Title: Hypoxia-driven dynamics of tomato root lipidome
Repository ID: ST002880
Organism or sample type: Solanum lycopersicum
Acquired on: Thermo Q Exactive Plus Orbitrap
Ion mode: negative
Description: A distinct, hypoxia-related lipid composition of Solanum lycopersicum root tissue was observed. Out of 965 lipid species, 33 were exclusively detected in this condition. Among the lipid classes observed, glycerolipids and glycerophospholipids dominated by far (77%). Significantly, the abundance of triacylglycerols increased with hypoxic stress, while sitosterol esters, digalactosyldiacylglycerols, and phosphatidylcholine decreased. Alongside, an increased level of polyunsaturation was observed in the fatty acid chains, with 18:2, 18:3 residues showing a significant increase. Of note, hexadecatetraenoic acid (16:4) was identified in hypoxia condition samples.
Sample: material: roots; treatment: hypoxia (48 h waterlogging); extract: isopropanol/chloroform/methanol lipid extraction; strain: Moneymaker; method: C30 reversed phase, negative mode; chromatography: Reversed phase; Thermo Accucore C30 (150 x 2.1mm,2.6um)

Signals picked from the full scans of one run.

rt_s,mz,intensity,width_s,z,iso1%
2181,158.892,1.2e5,11,-,-
2181,112.997,8.5e4,23,-,-
2181,112.972,6.9e4,11,-,-
2181,163.003,5.9e4,58,-,-
2183,154.014,8.2e4,15,-,-
2183,168.029,6.6e4,16,-,-
2183,111.007,6.6e4,284,-,-
2191,158.892,1.1e5,32,-,-
2197,176.912,8.1e4,6,-,-
2199,438.209,2.8e5,447,-,-
2199,103.039,2.4e5,869,-,-
2201,113.023,3.8e5,42,-,-
2201,112.980,3.1e5,15,-,-
2202,112.997,9.3e4,10,-,-
2209,112.997,7.7e4,39,-,-
2210,132.922,4.7e5,41,-,-
2212,112.981,3.3e5,29,-,-
2218,211.846,5.5e4,47,-,-
2220,112.980,3.4e5,50,-,-
2220,272.020,6.4e4,88,-,-
2222,113.024,3.5e5,11,-,-
2222,158.892,1.2e5,10,-,-
2225,112.972,7.6e4,28,-,-
2231,552.202,6.3e5,365,-,-
2235,159.102,6.6e4,152,-,-
2236,112.998,7.6e4,29,-,-
2240,112.945,3.1e5,23,-,-
2241,112.980,3.3e5,21,-,-
2244,553.205,1.2e5,306,-,-
2244,475.180,6.3e4,57,-,-
2248,112.946,3.0e5,10,-,-
2251,384.935,5.9e5,389,-,-
2251,248.947,6.0e4,63,-,-
2254,113.023,3.8e5,16,-,-
2254,112.980,3.6e5,45,-,-
2254,597.189,1.9e5,349,-,-
2254,112.997,8.0e4,34,-,-
2261,138.018,4.6e5,63,-,-
2261,112.945,2.7e5,15,-,-
2265,113.024,2.6e5,6,-,-
